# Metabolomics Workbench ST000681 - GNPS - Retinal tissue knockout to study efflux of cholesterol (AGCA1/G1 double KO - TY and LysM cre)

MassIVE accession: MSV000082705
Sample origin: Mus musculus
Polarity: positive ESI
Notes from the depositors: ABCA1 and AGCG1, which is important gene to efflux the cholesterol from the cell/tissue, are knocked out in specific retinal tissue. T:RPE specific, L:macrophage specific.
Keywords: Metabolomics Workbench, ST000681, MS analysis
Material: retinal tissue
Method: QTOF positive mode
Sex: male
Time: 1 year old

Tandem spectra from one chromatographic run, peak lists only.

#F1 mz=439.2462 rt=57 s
119.0857;26 133.0655;4 261.1140;9
381.1117;5 423.1597;9 435.1605;100
439.2490;9

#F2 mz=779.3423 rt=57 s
133.1019;3 161.1325;9 261.1134;2
365.1375;76 381.1122;14 435.1592;23
436.1679;3 437.1946;100 439.2020;10
439.2460;4 457.1693;4 457.2551;80
779.3458;19

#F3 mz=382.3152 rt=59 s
239.1498;2 274.2751;2 321.2419;2
345.1620;3 362.3282;8 365.2915;13
366.1396;100 366.2625;6 382.3126;7

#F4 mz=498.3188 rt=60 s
102.1279;9 365.2906;9 366.1403;37
382.1129;45 382.3125;6 394.0877;5
425.1184;5 433.1776;100 450.1570;8
450.2042;16 450.2805;4 481.1815;13
481.3723;5 498.3261;36

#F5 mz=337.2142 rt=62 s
59.0630;32 133.0651;9 159.1190;3
187.1114;2 256.2650;14 301.1495;2
301.2651;2 313.1400;3 318.2411;2
318.3003;66 335.1256;100 335.2239;2
337.2167;30

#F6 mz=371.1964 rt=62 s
59.0633;83 133.0671;4 157.1028;3
175.0143;3 185.1348;4 256.2628;5
315.1332;4 318.3014;25 335.1265;43
337.1284;4 337.2139;19 351.1009;100
351.2043;4 371.2012;22

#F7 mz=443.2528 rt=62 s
59.0625;24 133.0631;7 134.0691;7
188.1128;10 318.3023;25 335.1269;37
337.2193;18 351.0995;100 371.1987;27
371.2196;8 401.2113;30 401.2647;9
401.2842;8 443.2578;16

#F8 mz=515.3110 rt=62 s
59.0632;34 119.0855;2 318.2968;2
335.1298;4 337.2163;2 351.1011;15
371.1982;3 401.2091;3 401.2404;1
443.2463;2 443.2881;2 443.3351;2
497.3007;1 515.3107;100

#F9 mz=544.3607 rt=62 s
88.1137;15 184.0718;3 318.3044;2
335.1278;3 351.0970;7 401.2092;5
443.2556;3 457.2908;4 515.3134;100
544.3574;36

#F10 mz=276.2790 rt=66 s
57.0725;3 129.0518;3 149.0227;51
157.0995;3 179.1003;9 185.1154;5
220.1312;8 223.1580;3 234.1773;3
235.1404;4 235.1707;37 258.2776;4
259.1902;3 276.2799;100

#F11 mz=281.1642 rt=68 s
149.0235;9 150.0271;12 151.0286;15
256.2639;7 274.2750;100 281.1635;3

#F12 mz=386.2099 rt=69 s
119.0852;33 159.0800;15 173.1308;14
215.1436;13 219.1374;21 245.2281;12
263.2391;22 274.2737;67 281.2435;24
299.2600;100 313.1231;27 321.2408;89
369.1982;13 386.2097;17

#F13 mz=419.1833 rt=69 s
199.0728;20 274.2721;2 299.1615;32
299.2620;4 317.1173;3 321.2383;3
369.1956;2 399.2043;3 399.2509;100
399.3451;2 419.1822;40

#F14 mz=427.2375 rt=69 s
59.0635;19 119.0858;8 199.0743;7
299.1613;26 317.1168;7 321.1442;7
399.2526;100 399.3260;6 419.1874;80
421.1372;6 421.1935;13 421.2321;97
421.3009;8 427.2377;26

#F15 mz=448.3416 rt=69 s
85.0296;2 133.0985;1 144.1023;1
299.1602;3 321.1395;1 399.2088;1
399.2505;13 419.1825;10 421.1366;1
421.2327;12 427.2104;1 427.2488;4
427.2996;1 448.3418;100

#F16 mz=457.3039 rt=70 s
59.0630;24 156.1389;12 157.1409;2
161.1319;6 399.2511;10 419.1862;7
421.2398;8 427.2546;3 448.3415;100

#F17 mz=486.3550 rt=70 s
88.1138;31 156.1395;4 399.2501;12
419.1817;4 421.2316;7 427.2216;3
448.3416;100 456.1667;4 456.2878;29
457.2533;4 457.3001;44 457.3447;4
469.1812;4 486.3561;31

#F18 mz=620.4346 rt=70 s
354.2817;2 385.2746;100 448.3427;7
456.2915;3 457.3004;4 486.3553;4
526.2922;69 620.4372;13

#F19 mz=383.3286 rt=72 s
133.0650;12 159.1202;4 231.1000;2
272.2610;3 280.1595;3 301.1423;100
337.1443;2 337.2178;18 354.1053;3
354.2545;2 354.2758;4 354.3413;2
383.3304;40

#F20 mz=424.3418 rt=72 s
119.0861;4 133.0644;8 135.0808;18
149.0962;3 161.0971;3 171.1167;4
199.1130;7 207.1015;22 217.1205;3
263.1295;23 301.1396;4 383.3281;4
397.2020;100 424.3430;24

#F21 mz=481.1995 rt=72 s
119.0857;2 199.1106;2 207.1010;5
263.1290;8 397.2021;39 424.2503;3
424.3434;23 455.2455;22 472.2765;4
472.3398;100 481.1982;44

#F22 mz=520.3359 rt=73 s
184.0734;50 397.2005;9 415.2129;15
424.3503;5 455.2493;7 471.2733;9
471.3469;4 472.3415;23 481.2005;13
488.3033;7 488.3572;11 491.2498;5
491.3200;100 520.3323;51

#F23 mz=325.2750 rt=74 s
133.0652;75 135.0807;39 159.1186;27
193.1222;32 231.1026;68 249.1083;34
255.1761;59 273.1835;100 292.2525;23
304.1950;40 309.1302;34 309.1879;49
309.2248;37 309.2729;39

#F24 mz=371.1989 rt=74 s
57.0738;1 59.0635;2 71.0517;1
83.0513;1 147.0815;1 147.1165;2
159.0207;23 165.0302;1 211.0514;1
215.0838;10 273.1829;2 292.2536;1
366.2627;3 371.1987;100

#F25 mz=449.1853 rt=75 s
147.1156;2 159.0208;18 215.0826;11
243.0187;4 371.1990;100 449.1840;11

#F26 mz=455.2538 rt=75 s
59.0632;29 119.0860;11 159.0202;8
215.0814;7 243.0179;5 371.1980;100
393.0729;3 417.1588;3 432.1714;2
449.1888;17 449.2887;6 449.3441;98
455.2501;25

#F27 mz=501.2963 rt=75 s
59.0637;52 159.0198;3 215.0872;4
243.0236;4 283.1702;3 371.1985;100
432.1850;4 449.1862;19 449.3438;82
455.1680;27 455.2489;33 455.2871;3
455.3776;4 501.2966;58

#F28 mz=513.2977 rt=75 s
59.0639;22 243.0185;7 371.1976;100
449.1873;15 449.3434;92 454.2374;6
455.1504;13 455.1744;19 455.2504;32
455.2841;6 455.4229;6 501.2965;90
501.3790;11 513.2961;47

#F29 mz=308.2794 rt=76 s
57.0745;13 59.0648;6 89.0621;26
129.0690;7 133.0851;16 143.0880;7
151.0264;6 151.0972;61 171.0236;6
283.1421;9 283.2014;7 283.2295;20
291.1920;14 291.2560;100

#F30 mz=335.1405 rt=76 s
119.0869;100 151.0954;30 161.0984;24
191.1087;23 249.1623;40 261.1599;43
279.1714;80 279.2339;36 291.2473;76
291.2660;23 297.2387;33 297.2528;24
308.2691;48 314.2148;89
